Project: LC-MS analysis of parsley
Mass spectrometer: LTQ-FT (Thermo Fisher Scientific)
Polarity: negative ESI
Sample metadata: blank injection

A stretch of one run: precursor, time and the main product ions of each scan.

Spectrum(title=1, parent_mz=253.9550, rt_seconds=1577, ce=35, mass=[205.8720,207.0327,207.9812,209.0531,210.1596,223.9980,235.9369], height=[2,50,100,4,2,3,72])

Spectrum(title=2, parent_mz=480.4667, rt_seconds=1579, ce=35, mass=[280.9823,348.0162,350.9976,369.0720,418.8304,433.7667,434.9671,435.7341,436.7276,444.6840,460.1217,461.9756,471.3311], height=[19,13,28,35,21,79,100,53,21,14,18,36,22])

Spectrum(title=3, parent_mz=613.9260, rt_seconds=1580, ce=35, mass=[419.1352,492.3297,541.6982,545.7208,547.2008,556.8523,568.1540,573.1479,585.7242,595.9922,604.6398], height=[93,30,19,33,32,25,61,45,26,21,100])

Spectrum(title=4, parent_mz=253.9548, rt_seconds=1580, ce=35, mass=[191.9657,197.1406,207.0596,208.1194,209.9893,223.7897,236.0688,237.0629,238.9764], height=[2,4,100,81,3,2,58,5,9])

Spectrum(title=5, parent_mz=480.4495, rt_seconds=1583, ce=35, mass=[213.9730,335.2102,351.9308,405.7880,411.7173,412.9342,433.8586,435.8163,441.7777,442.4131,453.4797,457.5437,461.9886,462.8714,471.7478], height=[18,13,24,13,11,46,83,100,46,13,18,87,62,46,60])

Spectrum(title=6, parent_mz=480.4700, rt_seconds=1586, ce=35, mass=[207.0931,415.9610,418.1124,426.4469,436.0446,444.0526,445.9051,461.6670,462.4884,463.3633,472.0262], height=[15,42,15,100,30,10,33,71,15,10,45])

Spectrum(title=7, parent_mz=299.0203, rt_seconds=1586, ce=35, mass=[207.0626,253.0258,280.9956,282.1724,283.1137], height=[19,100,8,4,12])

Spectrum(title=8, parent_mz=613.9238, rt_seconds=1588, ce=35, mass=[439.9287,467.7304,477.9892,523.6180,545.9874,585.9923,590.4457,592.0359,595.9948], height=[17,12,18,64,15,26,34,100,74])

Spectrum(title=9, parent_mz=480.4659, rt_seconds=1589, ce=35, mass=[406.8156,423.7177,433.7627,434.7699,435.6990,443.7420,457.0814,461.7779,462.9704,464.9156], height=[26,26,15,39,100,44,15,86,22,60])

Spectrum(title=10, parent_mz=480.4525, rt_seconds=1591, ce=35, mass=[257.0696,389.6729,390.9690,433.8922,434.6536,456.8937,462.0138,471.2484], height=[27,45,13,44,51,30,48,100])

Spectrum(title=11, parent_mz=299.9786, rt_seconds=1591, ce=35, mass=[207.1455,208.1203,228.2202,253.1082,254.0283,256.0959,279.7615,281.0641,282.0452,283.3180,284.1607], height=[38,40,6,58,100,14,4,35,44,36,25])

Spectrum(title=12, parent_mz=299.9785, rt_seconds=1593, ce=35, mass=[185.9941,193.0505,206.9661,208.0016,240.0882,242.0540,253.0920,254.0774,256.0615,259.0682,263.0576,268.1858,271.3046,281.3052,282.0576,282.9141,284.1476,285.1808], height=[4,3,45,16,4,7,44,100,13,5,4,4,9,35,26,10,25,3])

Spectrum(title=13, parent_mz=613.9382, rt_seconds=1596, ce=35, mass=[545.6813,559.0652,568.1113,569.7548,596.5578,604.4680], height=[56,20,16,21,100,53])

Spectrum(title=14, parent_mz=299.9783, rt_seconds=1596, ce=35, mass=[207.0609,208.0723,213.1890,253.0687,254.1076,264.0765,269.7793,283.1931,284.1725,285.9327], height=[45,16,5,42,100,6,11,13,23,5])

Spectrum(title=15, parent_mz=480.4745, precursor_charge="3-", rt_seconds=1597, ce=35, mass=[340.1406,370.6989,388.0926,390.7100,393.0448,400.9094,406.8214,411.8405,412.9847,415.7439,434.0038,435.0204,435.8953,437.1437,446.4028,447.8691,461.6263,464.7601,472.2505,481.9778], height=[21,25,11,27,16,66,33,37,15,30,100,37,36,50,14,81,91,39,24,23])

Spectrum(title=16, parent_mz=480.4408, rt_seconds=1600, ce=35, mass=[345.2661,366.4018,393.1400,395.1025,419.0529,433.8673,434.6811,437.1585,462.1205,463.1367,470.9586], height=[12,21,38,28,27,93,13,56,100,13,68])

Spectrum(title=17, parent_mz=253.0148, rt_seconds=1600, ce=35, mass=[207.0869,209.0242], height=[100,6])

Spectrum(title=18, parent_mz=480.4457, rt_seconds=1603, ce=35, mass=[374.2442,390.0110,392.1232,412.2665,415.9467,424.9344,433.8561,436.7945,443.0689,451.9625,456.7939,461.1417,461.8388,471.2807], height=[21,11,23,30,20,29,45,23,21,20,14,15,100,41])

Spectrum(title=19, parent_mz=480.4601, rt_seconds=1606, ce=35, mass=[390.7509,406.3918,435.9294,438.2601,462.9606,466.6697], height=[29,18,100,23,44,30])

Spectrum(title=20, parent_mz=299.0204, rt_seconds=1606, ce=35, mass=[206.9794,253.0360,281.0921,283.0806], height=[20,100,8,19])

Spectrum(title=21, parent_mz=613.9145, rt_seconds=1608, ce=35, mass=[494.4962,523.7779,548.1808,549.1019,567.9160,595.6199,604.1375], height=[21,23,30,11,16,36,100])

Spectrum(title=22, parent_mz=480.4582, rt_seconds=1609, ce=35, mass=[276.3376,318.6630,329.1010,382.0566,389.6734,390.6529,406.8155,419.0257,424.2556,433.9698,435.7430,437.1698,446.9782,456.9749,457.9826,461.0605,461.9498,462.8359], height=[63,18,34,81,38,14,24,14,23,100,42,24,25,38,24,71,80,43])

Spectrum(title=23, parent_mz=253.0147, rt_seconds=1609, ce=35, mass=[207.0109], height=[100])

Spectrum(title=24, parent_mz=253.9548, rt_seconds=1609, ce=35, mass=[205.8883,207.0690,208.0544,208.8871,210.0771,221.9826,235.9058,239.0422], height=[3,39,100,2,5,3,42,5])

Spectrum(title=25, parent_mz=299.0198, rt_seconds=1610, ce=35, mass=[207.0051,252.9428,281.1276,283.0305], height=[19,100,10,19])

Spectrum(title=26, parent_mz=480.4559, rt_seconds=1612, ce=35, mass=[196.9998,253.1246,391.7603,393.0659,408.9443,413.0411,421.3774,434.8032,435.7295,436.8486,451.2627,457.7691,458.3999,461.8548,463.0171], height=[48,14,16,30,29,51,20,24,97,70,54,100,24,38,59])

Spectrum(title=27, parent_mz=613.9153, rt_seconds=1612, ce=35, mass=[436.3557,484.8430,523.4355,526.2761,545.7289,548.4329,552.5878,567.7444,568.7187,569.9547,584.8896,590.2744,595.3771], height=[58,34,41,24,36,99,52,100,47,15,97,20,92])

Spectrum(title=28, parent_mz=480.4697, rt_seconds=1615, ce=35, mass=[207.7650,344.6523,392.9766,404.8445,411.9724,435.7750,436.7137,443.7591,444.9360,454.7152,457.4986,461.8962,462.7466], height=[19,16,15,24,15,30,22,10,41,27,11,100,94])

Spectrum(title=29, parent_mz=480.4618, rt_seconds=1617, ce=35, mass=[144.9849,262.0985,408.1337,412.1638,423.0738,425.9282,435.2216,456.9581,461.8068,471.4933], height=[19,34,37,82,33,11,36,50,100,42])

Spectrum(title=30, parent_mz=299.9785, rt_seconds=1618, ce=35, mass=[172.1726,207.0039,207.9858,210.1581,238.1322,240.2828,240.9807,253.1035,254.0862,256.0351,256.8799,272.9041,282.0289,283.0611,283.9794], height=[3,32,32,4,4,3,9,16,100,9,4,2,20,16,18])

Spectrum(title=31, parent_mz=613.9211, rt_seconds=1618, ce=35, mass=[526.0246,545.0082,567.9973,570.7385,596.6014], height=[22,100,36,10,71])

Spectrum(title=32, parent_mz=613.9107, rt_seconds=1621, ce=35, mass=[467.7297,494.2946,523.4415,528.4283,541.4210,567.6303,568.2574,590.6178,595.5898,604.7295], height=[7,9,29,18,8,28,9,25,100,13])

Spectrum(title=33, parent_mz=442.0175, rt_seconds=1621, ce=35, mass=[214.0307,280.9632,304.8329,317.8777,351.7511,374.3315,385.7798,396.0852,398.3709,410.2885,422.9437,423.8639,427.2114,433.3784], height=[20,55,47,56,30,100,30,74,20,53,39,45,17,61])

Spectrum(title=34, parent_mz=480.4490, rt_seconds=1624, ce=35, mass=[390.1493,412.0197,417.7525,434.0265,434.9845,435.9451,436.8248,452.8134,461.6788,462.8404,464.7698], height=[12,20,56,100,29,77,42,19,23,21,57])

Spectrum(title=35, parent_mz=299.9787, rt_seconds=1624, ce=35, mass=[208.1055,232.0605,238.0152,253.2966,254.0960,256.0107,258.1730,263.9375,268.0486,270.2552,280.9761,281.9627,283.0496,284.1510], height=[15,13,16,36,100,3,10,5,4,5,13,17,29,14])

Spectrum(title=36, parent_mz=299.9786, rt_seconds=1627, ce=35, mass=[184.0714,207.0648,207.9960,212.0752,253.2472,254.1310,255.2041,255.9786,268.0949,282.2287,283.9182], height=[3,15,7,6,12,100,4,6,3,12,32])

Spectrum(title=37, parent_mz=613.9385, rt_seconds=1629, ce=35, mass=[503.2053,567.7645,568.9379,573.3747,590.8338,595.6637,604.3962,605.3965], height=[100,50,41,36,56,72,36,28])

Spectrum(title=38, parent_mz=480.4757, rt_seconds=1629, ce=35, mass=[203.0526,307.1694,312.9760,393.0533,396.9821,417.7002,418.9387,435.2392,457.7845,459.7867,461.9843,462.9508], height=[5,21,14,18,10,5,21,8,26,30,100,21])

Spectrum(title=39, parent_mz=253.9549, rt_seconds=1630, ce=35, mass=[167.9809,206.9178,208.1021,209.0669,209.9720,223.7657,236.0508,238.9366], height=[6,100,93,9,3,2,84,3])

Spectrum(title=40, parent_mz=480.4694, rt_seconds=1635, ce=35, mass=[208.9155,252.1234,272.0558,381.1439,406.7192,413.0115,418.1030,434.0359,434.9784,444.9243,451.7779,452.9158,456.7668,462.2975,471.1015], height=[14,9,25,36,12,13,12,28,63,53,19,26,8,100,14])
